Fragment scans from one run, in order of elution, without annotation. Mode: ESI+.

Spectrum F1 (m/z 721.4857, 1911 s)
strong (>30%): 437.261 533.491
medium (5-30%): 184.035 438.295 534.489 597.675 661.883 663.733 703.683
weak (<5%): 579.071 704.467

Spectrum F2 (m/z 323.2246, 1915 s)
strong (>30%): 323.225
weak (<5%): 107.007 159.023 280.885 298.897

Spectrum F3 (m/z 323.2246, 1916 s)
strong (>30%): 263.189 305.266
medium (5-30%): 131.151 151.112 169.086 181.167 205.153 228.283 239.125 241.168 249.273 255.204 265.099 277.317 279.218 281.174 287.261 306.204

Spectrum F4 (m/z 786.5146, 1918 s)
strong (>30%): 184.037 645.699 768.749
medium (5-30%): 601.752 725.731 726.734 727.733 769.796
weak (<5%): 185.111 502.586 644.221 777.881

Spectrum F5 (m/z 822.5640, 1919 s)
strong (>30%): 804.708
medium (5-30%): 184.079 431.317 582.531 681.600 763.066 763.701 779.749 786.677 790.746
weak (<5%): 538.480 556.473

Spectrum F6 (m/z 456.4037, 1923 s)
strong (>30%): 397.401
medium (5-30%): 295.265

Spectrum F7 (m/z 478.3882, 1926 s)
strong (>30%): 419.490 460.471
medium (5-30%): 341.421 408.448 416.349 418.374 433.373 461.474 470.064
weak (<5%): 337.330 391.361 420.416 440.479 443.495

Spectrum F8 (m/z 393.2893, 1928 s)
strong (>30%): 148.955 149.938 151.031 280.159 281.136
medium (5-30%): 113.052 114.054 115.117 166.996 168.051 169.066 261.206 262.225 279.254 352.278 375.324
weak (<5%): 263.243

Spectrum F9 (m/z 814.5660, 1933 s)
strong (>30%): 673.586 796.603
medium (5-30%): 183.974 341.358 629.575 655.628 674.508 714.548 754.627 755.579 778.584 780.679
weak (<5%): 672.928 753.577

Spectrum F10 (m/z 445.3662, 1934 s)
strong (>30%): 165.085 427.465 429.169
medium (5-30%): 293.313 307.335 381.464 385.408 403.476 428.487

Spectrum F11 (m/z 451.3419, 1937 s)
strong (>30%): 391.323 392.411 406.252 410.318 433.464
medium (5-30%): 283.262 289.310 309.054 343.355 366.343 381.339 393.301 407.427 408.375 409.310 417.828 419.434 434.405

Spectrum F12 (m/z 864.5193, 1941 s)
strong (>30%): 184.073 341.304 439.341
medium (5-30%): 95.085 99.044 151.111 173.081 267.270 395.314 485.342 681.502 805.496
weak (<5%): 95.049 123.116 124.075 310.311 491.372

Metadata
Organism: Papio anubis
Acquired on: LTQ Orbitrap Velos (Thermo Scientific)
Material: fetal cardiac tissue
Dataset: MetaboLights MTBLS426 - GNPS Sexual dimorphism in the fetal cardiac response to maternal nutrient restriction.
